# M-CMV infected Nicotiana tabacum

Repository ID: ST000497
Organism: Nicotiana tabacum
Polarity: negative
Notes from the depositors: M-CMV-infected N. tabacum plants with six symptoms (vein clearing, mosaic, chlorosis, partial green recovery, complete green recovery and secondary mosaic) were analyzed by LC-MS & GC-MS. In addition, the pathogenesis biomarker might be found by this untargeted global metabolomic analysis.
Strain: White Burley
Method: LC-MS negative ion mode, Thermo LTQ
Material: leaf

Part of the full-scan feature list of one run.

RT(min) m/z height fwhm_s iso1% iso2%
3.18 314.1 1.1e3 4 - -
3.18 419.3 1.1e3 5 - -
3.18 422.0 1.1e3 2 - -
3.18 543.2 1.1e3 3 36 -
3.18 405.3 8.4e2 4 - -
3.18 630.1 7.2e2 2 - -
3.18 818.8 7.0e2 5 - -
3.18 632.2 6.7e2 5 - -
3.19 144.2 3.7e3 15 - -
3.19 429.2 1.5e3 6 - -
3.19 237.1 1.4e3 4 - -
3.20 456.9 5.2e3 2 33 -
3.20 226.1 3.5e3 2 - -
3.20 389.1 2.2e3 4 - -
3.20 390.4 9.9e2 2 - -
3.21 725.5 1.5e3 3 - -
3.21 389.5 1.5e3 3 - -
3.21 407.3 8.1e2 10 - -
3.22 686.5 1.0e3 2 - -
3.22 450.4 8.0e2 4 - -
3.22 406.2 6.8e2 6 - -
3.22 684.4 2.1e3 2 47 -
3.22 451.3 1.8e3 2 - -
3.22 730.5 1.7e3 4 - -
3.22 399.0 1.7e3 3 36 -
3.22 313.1 1.2e3 2 - -
3.22 837.1 8.9e2 5 - -
3.22 533.5 7.6e2 2 - -
3.22 321.3 7.4e2 3 - -
3.23 467.2 2.6e3 2 - -
3.23 275.1 1.6e3 3 - -
3.23 765.2 8.6e2 3 - -
3.23 641.4 8.1e2 3 - -
3.23 681.5 7.2e2 4 - -
3.23 539.2 7.2e2 5 - -
3.23 437.3 7.2e2 6 - -
3.24 598.1 5.3e3 3 29 -
3.24 333.2 1.8e3 2 - -
3.24 465.2 9.4e2 8 - -
3.24 556.5 9.2e2 3 - -
3.24 423.3 7.7e2 3 - -
3.25 657.4 3.3e3 2 39 -
3.25 348.8 3.1e3 3 - -
3.25 571.1 2.6e3 3 40 -
3.25 720.3 2.1e3 2 44 -
3.25 557.3 1.9e3 5 34 -
3.25 573.2 1.8e3 4 50 -
3.25 315.1 1.3e3 2 - -
3.25 742.5 1.2e3 2 - -
3.25 594.8 1.2e3 4 - -
3.25 693.4 1.0e3 2 - -
3.25 361.3 7.2e2 4 - -
3.25 258.5 7.0e2 7 - -
3.25 330.4 6.9e2 3 - -
3.26 456.4 1.8e3 3 - -
3.26 523.2 1.1e3 4 - -
3.26 981.2 9.4e2 2 90 -
3.26 736.5 8.2e2 3 74 -
3.26 579.3 7.7e2 7 - -
3.26 435.3 1.5e3 2 35 -
3.26 581.1 8.6e2 3 - -
3.26 819.5 7.2e2 2 - -
3.27 732.2 3.1e3 2 35 -
3.27 670.2 1.4e3 2 - -
3.27 585.0 1.3e3 2 51 -
3.27 373.1 1.3e3 4 - -
3.27 446.9 6.9e2 4 - -
3.28 111.1 2.4e3 12 - -
3.28 291.0 9.3e2 5 - -
3.29 482.3 9.5e2 4 - -
3.29 392.4 6.9e2 3 - -
3.30 907.2 1.3e3 2 58 -
3.30 728.5 6.9e2 8 - -
3.31 625.3 4.8e3 3 38 14
3.31 475.2 3.2e3 2 32 25
3.31 577.1 9.9e2 3 - -
3.31 527.3 7.0e2 4 - -
3.31 518.7 2.5e3 3 31 -
3.31 871.4 2.3e3 1 17 -
3.31 383.1 8.6e2 4 - -
3.31 669.3 8.4e2 4 - -
3.31 426.4 8.0e2 6 - -
3.32 415.2 5.4e3 2 22 -
3.32 805.3 1.6e3 4 52 -
3.32 174.1 9.2e2 5 - -
3.32 437.0 7.6e2 3 - -
3.32 236.1 7.4e2 3 - -
3.32 493.3 6.9e2 5 - -
3.33 417.3 3.6e3 2 - -
3.33 429.0 3.3e3 2 37 -
3.33 680.9 3.3e3 2 47 -
3.33 559.3 2.9e3 2 29 -
3.33 279.0 1.6e3 11 - -
3.33 317.1 1.4e3 3 - -
3.33 237.0 1.3e3 3 - -
3.33 675.5 1.0e3 4 - -
3.33 615.4 9.0e2 4 36 -
3.33 687.5 8.0e2 12 - -
3.33 217.1 8.0e2 2 - -
3.34 228.4 2.1e3 3 - -
3.34 330.2 1.4e3 3 - -
3.34 647.3 1.1e3 8 58 -
3.34 323.0 1.0e3 2 - -
3.34 421.2 9.7e2 3 - -
3.35 803.1 3.2e3 2 62 -
3.35 401.0 1.0e3 4 - -
3.35 247.0 9.2e2 12 - -
3.35 718.3 8.7e2 4 - -
3.35 323.3 7.2e2 7 - -
3.35 481.1 2.6e3 2 - -
3.35 913.8 1.7e3 4 - -
3.35 222.2 1.7e3 14 - -
3.35 479.2 1.3e3 3 - -
3.35 698.6 7.4e2 8 - -
3.36 331.0 1.4e3 2 - -
3.36 465.1 1.2e3 4 - -
3.36 272.5 1.1e3 5 - -
3.36 580.3 1.1e3 2 - -
3.37 250.3 2.4e3 7 - -
3.37 322.2 1.4e3 2 - -
3.37 441.4 1.2e3 2 - -
3.37 604.9 1.0e3 6 - -
3.37 462.7 7.0e2 4 - -
3.37 937.6 7.0e2 2 - -
3.37 742.5 6.8e2 2 - -
3.38 521.0 4.2e3 2 43 -
3.38 86.3 2.7e3 8 - -
3.38 208.1 2.3e3 2 - -
3.38 249.1 2.2e3 2 - -
3.38 341.2 1.6e3 3 - -
3.38 520.4 1.1e3 4 - -
3.38 507.5 8.0e2 8 51 -
3.38 428.5 7.8e2 9 - -
3.38 519.2 7.7e2 4 - -
3.38 586.4 7.2e2 17 - -
3.38 356.3 6.8e2 4 - -
3.39 385.3 1.5e3 3 31 -
3.39 851.5 1.2e3 2 - -
3.39 266.3 1.1e3 4 - -
3.39 295.2 1.0e3 3 - -
3.39 265.3 8.5e2 9 - -
3.39 197.0 1.8e3 6 - -
3.39 300.2 1.0e3 5 - -
3.39 285.2 9.8e2 9 - -
3.39 392.3 8.7e2 4 - -
3.39 447.2 8.4e2 2 - -
3.40 431.2 5.3e3 2 25 14
3.40 222.9 4.6e3 3 21 -
3.40 430.5 1.2e3 2 - -
3.40 387.2 8.8e2 5 - -
3.41 96.3 3.4e3 3 - -
3.41 206.4 1.7e3 4 - -
3.41 825.3 1.4e3 3 50 -
3.41 686.4 1.1e3 7 - -
3.41 631.1 1.0e3 4 - -
3.41 414.3 7.0e2 3 - -
3.41 884.7 6.8e2 8 - -
3.42 240.0 1.2e3 3 - -
3.42 517.3 1.2e3 2 48 -
3.42 282.3 1.1e3 5 - -
3.42 391.2 8.9e2 5 - -
3.42 607.3 8.8e2 7 50 -
3.42 379.2 7.2e2 4 - -
3.42 350.5 7.2e2 11 - -
3.43 326.9 1.2e3 3 - -
3.43 316.5 8.4e2 4 - -
3.43 367.0 8.4e2 6 - -
3.43 578.8 7.1e2 4 - -
3.44 819.3 3.8e3 2 53 -
3.44 160.2 1.9e3 8 - -
3.44 439.3 1.3e3 4 - -
3.44 220.2 1.2e3 5 - -
3.44 569.3 1.6e3 3 35 -
3.44 344.4 1.1e3 12 - -
3.44 264.4 1.0e3 9 - -
3.44 853.4 9.0e2 3 58 -
3.45 263.2 1.8e3 2 - -
3.45 619.0 1.6e3 3 - -
3.45 488.4 8.5e2 9 - -
3.45 647.5 7.9e2 2 - -
3.45 921.3 7.9e2 3 - -
3.45 326.3 7.8e2 10 - -
3.46 245.0 4.8e3 2 19 -
3.46 243.1 3.5e3 4 - -
3.46 598.0 1.2e3 2 - -
3.46 393.2 9.8e2 6 - -
3.46 599.1 7.8e2 4 - -
3.46 714.9 7.3e2 9 - -
3.46 306.5 7.3e2 4 - -
3.46 641.3 6.9e2 7 - -
3.47 814.2 1.4e3 3 44 -
3.47 643.4 9.2e2 10 - -
3.47 645.2 9.0e2 11 - -
3.47 623.7 8.8e2 6 - -
3.47 410.4 7.1e2 6 - -
3.48 454.0 4.6e3 2 - -
3.48 343.3 3.9e3 4 - -
3.48 221.0 2.3e3 2 - -
3.48 954.1 1.9e3 3 75 -
3.48 477.1 1.7e3 2 31 -
